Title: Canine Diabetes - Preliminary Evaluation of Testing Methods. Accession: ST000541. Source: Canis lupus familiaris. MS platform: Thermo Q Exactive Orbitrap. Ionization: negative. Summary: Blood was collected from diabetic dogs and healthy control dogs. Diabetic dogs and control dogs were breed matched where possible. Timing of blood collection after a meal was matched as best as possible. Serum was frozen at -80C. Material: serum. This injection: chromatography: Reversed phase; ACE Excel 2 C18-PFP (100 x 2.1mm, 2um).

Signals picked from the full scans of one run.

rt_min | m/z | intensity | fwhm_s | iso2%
2.82 | 100.9879 | 1.5e5 | 3 | -
2.83 | 298.9167 | 2.7e5 | 43 | -
2.83 | 167.0462 | 2.2e5 | 5 | -
2.83 | 256.0938 | 3.6e5 | 6 | -
2.83 | 88.9009 | 8.3e4 | 5 | -
2.84 | 302.0993 | 5.5e5 | 5 | -
2.84 | 142.0259 | 7.8e4 | 4 | -
2.85 | 92.0067 | 1.8e5 | 29 | -
2.85 | 137.0356 | 5.0e5 | 5 | -
2.87 | 89.0766 | 8.3e4 | 3 | -
2.88 | 100.9879 | 1.5e5 | 12 | -
2.88 | 263.0551 | 8.5e4 | 4 | -
2.88 | 147.0663 | 8.3e4 | 7 | -
2.89 | 227.0785 | 4.4e5 | 4 | -
2.89 | 317.0737 | 1.2e5 | 4 | -
2.92 | 89.0099 | 2.3e5 | 4 | -
2.95 | 382.1353 | 1.6e5 | 6 | -
2.95 | 292.1401 | 3.6e5 | 6 | -
2.96 | 202.1085 | 1.0e5 | 5 | -
2.96 | 162.0488 | 1.2e5 | 14 | -
2.96 | 89.0761 | 1.0e5 | 1 | -
2.97 | 130.0872 | 8.8e4 | 7 | -
2.98 | 89.0749 | 1.5e5 | 2 | -
2.98 | 88.8989 | 1.5e5 | 2 | -
2.98 | 89.0110 | 1.7e5 | 1 | -
2.99 | 186.1135 | 1.6e5 | 7 | -
3.00 | 89.0760 | 1.3e5 | 1 | -
3.00 | 88.9012 | 1.0e5 | 2 | -
3.01 | 168.0383 | 8.2e4 | 4 | -
3.01 | 89.0094 | 2.3e5 | 11 | -
3.04 | 147.0663 | 1.3e5 | 4 | -
3.05 | 89.0748 | 9.4e4 | 3 | -
3.05 | 117.0557 | 1.8e5 | 17 | -
3.07 | 233.1029 | 3.3e5 | 11 | -
3.09 | 100.9879 | 1.4e5 | 3 | -
3.09 | 89.0750 | 9.1e4 | 2 | -
3.11 | 100.9879 | 1.3e5 | 1 | -
3.12 | 100.9879 | 1.5e5 | 4 | -
3.14 | 89.0750 | 1.2e5 | 2 | -
3.15 | 88.8994 | 1.1e5 | 2 | -
3.15 | 255.0640 | 1.0e5 | 4 | -
3.15 | 265.0928 | 5.7e5 | 4 | -
3.16 | 88.9651 | 2.4e5 | 8 | -
3.16 | 92.0067 | 1.6e5 | 6 | -
3.17 | 197.0315 | 1.9e5 | 4 | -
3.17 | 167.0209 | 8.1e4 | 5 | -
3.19 | 100.9879 | 1.5e5 | 4 | -
3.19 | 146.9386 | 2.0e5 | 219 | -
3.23 | 88.8989 | 1.2e5 | 1 | -
3.23 | 307.9289 | 9.7e4 | 220 | -
3.24 | 89.0751 | 1.4e5 | 1 | -
3.24 | 88.9011 | 8.9e4 | 2 | -
3.25 | 100.9878 | 1.2e5 | 1 | -
3.27 | 237.0913 | 1.1e5 | 6 | -
3.28 | 88.8991 | 1.3e5 | 2 | -
3.28 | 89.0765 | 7.7e4 | 1 | -
3.29 | 89.0093 | 2.3e5 | 3 | -
3.34 | 210.9722 | 1.9e5 | 5 | -
3.34 | 238.0251 | 1.6e5 | 5 | 31
3.35 | 132.9950 | 2.9e5 | 5 | -
3.35 | 316.0416 | 1.1e5 | 6 | -
3.35 | 117.0193 | 1.1e5 | 8 | -
3.35 | 292.0438 | 1.0e5 | 4 | -
3.35 | 266.9448 | 9.6e4 | 7 | -
3.35 | 325.9969 | 8.2e4 | 6 | -
3.35 | 383.1223 | 5.9e5 | 4 | -
3.35 | 242.0670 | 3.5e5 | 4 | -
3.35 | 147.0663 | 3.3e5 | 4 | -
3.35 | 310.0245 | 2.7e5 | 5 | -
3.35 | 100.9879 | 2.5e5 | 16 | -
3.35 | 186.0866 | 2.1e5 | 5 | -
3.35 | 198.0772 | 9.7e4 | 4 | -
3.35 | 224.0565 | 9.2e4 | 4 | -
3.35 | 445.0930 | 7.6e4 | 4 | -
3.35 | 389.1422 | 7.1e4 | 4 | -
3.35 | 196.0616 | 7.6e4 | 4 | -
3.35 | 131.9986 | 7.3e4 | 5 | -
3.36 | 354.0143 | 1.2e5 | 5 | -
3.37 | 288.9497 | 9.3e4 | 5 | -
3.38 | 89.0748 | 1.4e5 | 1 | -
3.39 | 88.8995 | 1.3e5 | 2 | -
3.43 | 121.0296 | 1.6e5 | 21 | -
3.45 | 89.0753 | 1.0e5 | 1 | -
3.52 | 92.0067 | 1.7e5 | 26 | -
3.53 | 208.9169 | 8.4e4 | 123 | -
3.54 | 130.0510 | 7.9e4 | 7 | -
3.55 | 263.0230 | 1.0e5 | 15 | -
3.58 | 89.0749 | 1.9e5 | 3 | -
3.60 | 88.8992 | 1.7e5 | 4 | -
3.60 | 129.0194 | 1.5e5 | 11 | -
3.61 | 100.9879 | 1.5e5 | 6 | -
3.62 | 88.9013 | 1.0e5 | 2 | -
3.65 | 89.0753 | 1.4e5 | 3 | -
3.65 | 145.0506 | 2.1e5 | 5 | -
3.69 | 100.9879 | 1.5e5 | 7 | -
3.71 | 92.0067 | 1.7e5 | 15 | -
3.71 | 88.9652 | 2.5e5 | 16 | -
3.72 | 89.0113 | 1.2e5 | 1 | -
3.73 | 162.0594 | 1.4e5 | 5 | -
3.75 | 196.9206 | 1.0e5 | 152 | -
3.76 | 88.8992 | 9.3e4 | 3 | -
3.78 | 89.0765 | 7.8e4 | 2 | -
3.78 | 142.0510 | 7.4e4 | 6 | -
3.80 | 100.9879 | 1.5e5 | 4 | -
3.84 | 89.0751 | 1.2e5 | 2 | -
3.85 | 88.8991 | 1.0e5 | 2 | -
3.88 | 89.0748 | 8.5e4 | 1 | -
3.89 | 100.9879 | 1.5e5 | 14 | -
3.93 | 88.8989 | 1.4e5 | 2 | -
3.94 | 89.0751 | 1.6e5 | 2 | -
3.95 | 88.9013 | 9.2e4 | 2 | -
3.99 | 89.0096 | 2.4e5 | 24 | -
4.00 | 89.0751 | 1.2e5 | 3 | -
4.01 | 187.9784 | 4.7e5 | 16 | -
4.02 | 88.9011 | 8.4e4 | 4 | -
4.03 | 185.0431 | 9.6e4 | 5 | -
4.03 | 88.8990 | 8.9e4 | 2 | -
4.04 | 202.9414 | 2.4e5 | 263 | -
4.04 | 256.9736 | 9.6e4 | 14 | -
4.05 | 300.9634 | 1.5e5 | 15 | -
4.05 | 218.9458 | 5.4e5 | 224 | -
4.05 | 118.0591 | 1.0e5 | 5 | -
4.06 | 190.9821 | 1.7e5 | 14 | -
4.06 | 189.9900 | 2.2e5 | 15 | 5
4.08 | 92.0067 | 1.7e5 | 14 | -
4.08 | 88.8993 | 8.1e4 | 2 | -
4.12 | 100.9879 | 1.5e5 | 5 | -
4.13 | 260.0232 | 1.6e5 | 10 | -
4.14 | 128.9805 | 1.1e5 | 228 | -
4.18 | 88.8986 | 7.7e4 | 1 | -
4.18 | 89.0754 | 1.3e5 | 2 | -
4.19 | 100.9879 | 1.4e5 | 2 | -
4.19 | 88.9006 | 1.1e5 | 1 | -
4.19 | 88.9653 | 2.5e5 | 4 | -
4.21 | 188.0928 | 1.7e5 | 6 | -
4.23 | 92.0067 | 1.7e5 | 6 | -
4.25 | 100.9879 | 1.5e5 | 7 | -
4.25 | 89.0750 | 7.8e4 | 2 | -
4.26 | 240.9106 | 9.4e4 | 201 | -
4.26 | 284.9175 | 7.6e4 | 62 | -
4.27 | 88.9004 | 9.4e4 | 2 | -
4.28 | 115.0401 | 1.7e5 | 16 | -
4.32 | 186.9648 | 2.0e5 | 287 | -
4.32 | 240.9278 | 1.4e5 | 153 | -
4.33 | 89.0751 | 1.3e5 | 1 | -
4.33 | 88.8992 | 1.1e5 | 2 | -
4.34 | 88.9655 | 2.5e5 | 13 | -
4.36 | 257.8191 | 7.6e4 | 3 | -
4.37 | 89.0753 | 1.0e5 | 1 | -
4.37 | 278.9798 | 8.2e4 | 61 | -
4.38 | 160.8420 | 3.2e5 | 4 | -
4.38 | 162.8391 | 2.9e5 | 4 | -
4.38 | 298.9167 | 2.8e5 | 60 | -
4.38 | 164.8360 | 9.0e4 | 4 | -
4.39 | 100.9879 | 1.9e5 | 34 | -
4.39 | 89.0749 | 9.6e4 | 2 | -
4.40 | 88.8994 | 9.9e4 | 1 | -
4.41 | 204.1240 | 7.8e4 | 12 | -
4.42 | 188.0927 | 2.8e5 | 12 | -
4.42 | 248.1138 | 2.4e5 | 11 | -
4.42 | 232.0825 | 1.9e5 | 12 | -
4.42 | 384.1056 | 7.3e4 | 10 | -
4.42 | 117.0192 | 7.6e4 | 20 | -
4.43 | 144.1030 | 2.9e5 | 11 | -
4.43 | 383.1024 | 3.4e5 | 13 | -
4.43 | 410.0939 | 1.4e5 | 13 | -
4.43 | 585.2149 | 1.1e5 | 7 | -
4.44 | 89.0750 | 1.0e5 | 2 | -
4.44 | 292.1038 | 2.1e5 | 11 | -
4.45 | 510.0411 | 1.1e5 | 13 | -
4.46 | 88.8992 | 1.1e5 | 3 | -
4.46 | 168.0414 | 1.5e5 | 8 | -
4.46 | 89.0754 | 1.4e5 | 2 | -
4.46 | 88.9012 | 9.2e4 | 1 | -
4.47 | 404.0809 | 2.0e5 | 14 | -
4.47 | 360.0912 | 1.1e5 | 11 | -
4.47 | 316.1012 | 1.2e5 | 12 | -
4.47 | 124.0516 | 9.1e4 | 8 | -
4.48 | 89.0096 | 2.4e5 | 11 | -
4.62 | 197.8079 | 9.9e4 | 9 | -
4.65 | 88.8991 | 9.5e4 | 2 | -
4.65 | 204.9796 | 1.8e5 | 66 | -
4.66 | 131.0350 | 1.7e5 | 7 | -
4.67 | 195.8110 | 7.4e4 | 12 | -
4.67 | 89.0767 | 7.2e4 | 2 | -
4.68 | 164.8360 | 1.2e5 | 19 | -
4.69 | 232.9745 | 2.9e5 | 21 | -
4.70 | 89.0095 | 2.3e5 | 11 | -
4.71 | 88.9654 | 2.7e5 | 9 | -
4.71 | 162.8391 | 3.8e5 | 18 | -
4.72 | 89.0752 | 1.3e5 | 1 | -
4.72 | 160.8420 | 3.8e5 | 18 | -
4.72 | 88.9010 | 7.2e4 | 1 | -
4.74 | 88.8994 | 1.0e5 | 1 | -
4.74 | 278.9799 | 9.0e4 | 45 | -
4.76 | 298.9167 | 3.0e5 | 53 | -
4.78 | 198.9363 | 1.9e5 | 213 | -
4.81 | 172.9405 | 2.7e5 | 215 | -
4.81 | 89.0749 | 1.1e5 | 2 | -
4.81 | 88.8990 | 1.0e5 | 2 | -
4.82 | 89.0756 | 1.2e5 | 2 | -
4.89 | 88.9663 | 2.0e5 | 2 | -
4.90 | 117.0557 | 4.0e5 | 7 | -
4.93 | 92.0067 | 1.8e5 | 54 | -
4.93 | 89.0750 | 1.4e5 | 3 | -
4.93 | 88.8991 | 1.1e5 | 4 | -
4.94 | 262.9356 | 5.2e5 | 224 | -
4.94 | 144.0666 | 1.3e5 | 7 | -
4.94 | 89.0769 | 7.5e4 | 1 | -
4.98 | 89.0096 | 2.5e5 | 28 | -
4.99 | 100.9879 | 1.6e5 | 22 | -
4.99 | 89.0751 | 1.3e5 | 2 | -
5.01 | 88.9010 | 9.5e4 | 2 | -
5.01 | 89.0767 | 7.8e4 | 2 | -
5.05 | 88.9652 | 2.5e5 | 11 | -
5.06 | 89.0750 | 1.6e5 | 2 | -
5.06 | 88.8992 | 1.6e5 | 2 | -
5.07 | 88.9011 | 8.9e4 | 3 | -
5.09 | 171.0663 | 1.9e5 | 8 | -
5.11 | 88.8989 | 1.1e5 | 2 | -
5.11 | 89.0762 | 1.2e5 | 1 | -
5.15 | 112.0151 | 7.7e4 | 13 | -
5.17 | 184.0363 | 1.3e5 | 13 | -
5.17 | 126.0309 | 4.8e5 | 6 | -
5.17 | 140.0466 | 8.9e4 | 11 | -
5.20 | 89.0748 | 1.2e5 | 1 | -
5.20 | 88.8992 | 9.0e4 | 2 | -
5.24 | 134.9938 | 3.1e5 | 276 | -
5.24 | 92.0066 | 1.7e5 | 4 | -
5.24 | 222.9470 | 1.0e5 | 218 | -
5.24 | 176.9360 | 7.7e4 | 240 | -
5.24 | 88.8990 | 1.2e5 | 2 | -
5.25 | 89.0749 | 1.3e5 | 2 | -
5.25 | 117.0557 | 1.1e5 | 8 | -
5.26 | 89.0766 | 1.0e5 | 2 | -
5.26 | 88.9010 | 8.4e4 | 2 | -
5.26 | 88.9652 | 2.4e5 | 13 | -
5.28 | 89.0094 | 2.4e5 | 6 | -
5.28 | 100.9879 | 1.3e5 | 2 | -
5.31 | 88.8990 | 9.8e4 | 3 | -
5.31 | 100.9879 | 1.4e5 | 2 | -
5.33 | 418.9029 | 2.1e5 | 90 | -
5.33 | 89.0766 | 9.3e4 | 1 | -
5.33 | 89.0751 | 1.2e5 | 2 | -
5.34 | 325.0774 | 7.2e4 | 7 | -
5.35 | 89.0100 | 2.0e5 | 4 | -
5.38 | 312.9425 | 3.3e5 | 237 | -
5.38 | 88.9008 | 9.9e4 | 6 | -
5.38 | 228.9600 | 4.0e5 | 234 | -
5.38 | 88.8991 | 1.1e5 | 2 | -
5.39 | 89.0767 | 8.6e4 | 2 | -
5.39 | 92.0066 | 1.7e5 | 10 | -
5.40 | 88.9655 | 2.4e5 | 6 | -
5.41 | 89.0747 | 1.1e5 | 4 | -
5.45 | 89.0097 | 2.3e5 | 6 | -
5.45 | 153.0227 | 1.7e5 | 15 | -
5.46 | 89.0753 | 1.5e5 | 2 | -
5.47 | 88.9014 | 8.0e4 | 2 | -
5.51 | 334.9209 | 1.3e5 | 210 | -
5.52 | 100.9879 | 1.6e5 | 27 | -
5.54 | 89.0750 | 1.5e5 | 2 | -
5.55 | 88.8992 | 1.6e5 | 2 | -
5.55 | 89.0770 | 7.3e4 | 2 | -
5.58 | 88.9660 | 2.4e5 | 4 | -
5.58 | 220.0648 | 2.1e5 | 8 | -
5.65 | 89.0750 | 1.5e5 | 2 | -
5.65 | 145.0506 | 1.4e5 | 8 | -
5.66 | 88.8991 | 1.5e5 | 2 | -
5.66 | 312.0950 | 1.0e5 | 5 | -
5.66 | 93.0076 | 8.2e4 | 33 | -
5.66 | 88.9663 | 1.9e5 | 1 | -
5.67 | 224.9627 | 7.4e4 | 83 | -
5.67 | 84.9903 | 1.8e5 | 224 | -
5.67 | 89.0765 | 1.1e5 | 2 | -
5.67 | 88.9012 | 1.0e5 | 2 | -
5.68 | 88.9653 | 2.4e5 | 16 | -
5.73 | 89.0749 | 9.9e4 | 2 | -
5.73 | 88.8991 | 7.4e4 | 3 | -
5.74 | 166.9244 | 8.0e4 | 156 | -
5.76 | 185.0431 | 1.1e5 | 5 | -
5.79 | 100.9879 | 1.1e5 | 3 | -
5.80 | 92.0251 | 7.6e4 | 7 | -
5.81 | 89.0109 | 1.7e5 | 4 | -
5.82 | 92.0067 | 1.8e5 | 33 | -
5.82 | 220.0648 | 3.8e5 | 5 | 5
5.86 | 245.1141 | 3.2e5 | 4 | -
5.87 | 100.9879 | 1.2e5 | 3 | -
5.91 | 71.0495 | 1.4e5 | 2 | -
5.92 | 160.8420 | 4.4e5 | 12 | -
5.92 | 162.8391 | 3.9e5 | 13 | -
5.92 | 164.8360 | 1.3e5 | 11 | -
5.92 | 92.0250 | 1.2e5 | 5 | -
5.93 | 273.1456 | 1.1e5 | 2 | -
5.93 | 89.0754 | 8.3e4 | 2 | -
5.93 | 153.0228 | 1.3e5 | 11 | -
5.95 | 215.0322 | 1.1e5 | 6 | -
5.95 | 157.0481 | 1.6e5 | 5 | -
5.95 | 216.9802 | 1.2e5 | 6 | -
5.95 | 247.0133 | 5.4e5 | 6 | -
5.95 | 71.0496 | 3.5e5 | 3 | -
5.95 | 291.0034 | 2.5e5 | 5 | -
5.95 | 319.0710 | 2.0e5 | 4 | -
5.95 | 334.9932 | 1.3e5 | 6 | -
5.95 | 315.0011 | 1.1e5 | 7 | -
5.95 | 207.0255 | 7.9e4 | 5 | -
5.95 | 325.0881 | 7.1e4 | 4 | -
5.96 | 115.0402 | 4.6e5 | 5 | -
5.96 | 175.0142 | 3.7e5 | 6 | 34
5.96 | 243.1042 | 1.4e5 | 5 | -
5.96 | 253.0306 | 1.3e5 | 7 | -
5.96 | 174.0043 | 7.5e4 | 34 | -
5.96 | 92.0250 | 1.5e5 | 4 | -
5.96 | 115.9990 | 9.8e4 | 49 | -
5.96 | 161.0455 | 5.0e5 | 6 | -
5.96 | 148.0252 | 1.7e5 | 55 | -
5.96 | 186.0464 | 1.1e5 | 6 | -
5.96 | 100.9878 | 1.1e5 | 7 | -
5.97 | 89.0102 | 1.5e5 | 3 | -
5.97 | 176.0385 | 1.4e5 | 4 | -
5.97 | 316.0784 | 1.5e5 | 3 | -
5.97 | 236.9850 | 8.1e4 | 6 | -
5.99 | 117.0204 | 1.0e5 | 2 | -
6.00 | 131.0349 | 2.4e5 | 5 | -
6.02 | 230.0126 | 8.1e4 | 8 | -
6.03 | 89.0099 | 1.5e5 | 10 | -
6.04 | 89.0750 | 8.4e4 | 3 | -
6.07 | 255.0473 | 2.4e5 | 3 | -
6.07 | 169.0494 | 2.3e5 | 4 | -
6.07 | 260.0523 | 2.2e5 | 4 | -
6.07 | 92.0067 | 2.0e5 | 4 | -
6.07 | 142.0258 | 1.2e5 | 4 | -
6.07 | 218.0780 | 1.2e5 | 4 | -
6.07 | 304.1146 | 7.4e4 | 4 | -
6.08 | 231.0620 | 2.2e5 | 4 | -
6.08 | 126.0309 | 1.1e5 | 4 | -
6.08 | 168.0415 | 1.0e5 | 4 | -
6.08 | 317.0175 | 7.9e4 | 3 | -
6.08 | 140.0102 | 7.4e4 | 3 | -
6.08 | 300.0449 | 2.0e5 | 4 | -
6.09 | 112.0151 | 1.4e5 | 4 | -
6.09 | 204.0624 | 8.8e4 | 3 | -
6.09 | 455.1407 | 3.2e5 | 2 | -
6.09 | 146.0097 | 1.4e5 | 50 | -
6.09 | 454.1328 | 1.1e5 | 2 | -
6.09 | 209.0682 | 1.0e5 | 5 | -
6.09 | 413.0034 | 8.5e4 | 3 | -
6.10 | 325.0321 | 2.3e5 | 3 | 34
6.10 | 403.0482 | 1.2e5 | 4 | -
6.10 | 266.0088 | 5.2e5 | 4 | -
6.10 | 619.1065 | 1.6e5 | 2 | -
6.10 | 403.0744 | 8.8e4 | 3 | -
6.10 | 557.1361 | 5.6e5 | 2 | 8
6.10 | 397.0312 | 4.0e5 | 3 | -
6.10 | 625.1541 | 2.5e5 | 2 | 5
6.10 | 803.2352 | 2.4e5 | 1 | 11
6.10 | 365.0506 | 2.0e5 | 3 | -
6.10 | 571.1306 | 1.6e5 | 2 | 37
6.10 | 311.0629 | 1.5e5 | 2 | -
6.10 | 825.2179 | 9.9e4 | 2 | -
6.10 | 284.0754 | 7.6e4 | 2 | -
6.11 | 379.0507 | 5.0e5 | 3 | -
6.11 | 269.0893 | 3.1e5 | 2 | -
6.11 | 441.0211 | 8.3e4 | 3 | -
6.11 | 368.0846 | 8.7e4 | 3 | -
6.12 | 250.0138 | 3.4e5 | 5 | 8
6.14 | 298.9167 | 1.4e5 | 4 | -
6.14 | 89.0749 | 8.3e4 | 1 | -
6.14 | 88.8993 | 8.0e4 | 1 | -
6.15 | 116.0717 | 7.4e4 | 4 | -
6.17 | 160.0255 | 9.2e4 | 14 | -
6.18 | 92.0250 | 1.9e5 | 12 | -
6.19 | 88.9655 | 1.4e5 | 10 | -
6.19 | 127.9993 | 7.8e4 | 35 | -
6.19 | 277.0862 | 7.7e4 | 3 | -
6.20 | 142.0873 | 4.7e5 | 3 | -
6.20 | 159.0663 | 3.7e5 | 3 | -
6.20 | 181.0367 | 2.0e5 | 2 | -
6.20 | 155.0099 | 1.1e5 | 32 | -
6.20 | 169.0982 | 6.2e5 | 3 | -
6.20 | 97.0655 | 7.8e4 | 2 | -
6.21 | 102.0195 | 1.4e5 | 77 | -
6.21 | 101.0072 | 7.4e4 | 44 | -
6.21 | 97.0040 | 3.1e5 | 5 | -
6.21 | 310.0020 | 1.6e5 | 6 | -
6.21 | 132.9950 | 2.8e5 | 4 | -
6.21 | 210.9724 | 1.1e5 | 4 | -
6.21 | 289.9443 | 8.5e4 | 4 | -
6.21 | 683.2670 | 8.4e4 | 2 | -
6.22 | 84.0087 | 4.8e5 | 89 | -
6.22 | 133.0143 | 4.1e5 | 5 | -
6.22 | 138.0309 | 2.4e5 | 14 | -
6.22 | 300.0467 | 1.8e5 | 5 | -
6.22 | 362.0169 | 1.5e5 | 5 | -
6.22 | 338.0194 | 1.3e5 | 5 | -
6.22 | 215.0319 | 1.0e5 | 6 | -
6.22 | 147.0455 | 1.0e5 | 3 | -
6.22 | 429.0753 | 8.9e4 | 4 | -
6.22 | 445.1198 | 8.1e4 | 4 | -
6.22 | 103.0035 | 4.2e5 | 56 | -
6.22 | 114.0196 | 3.3e5 | 74 | -
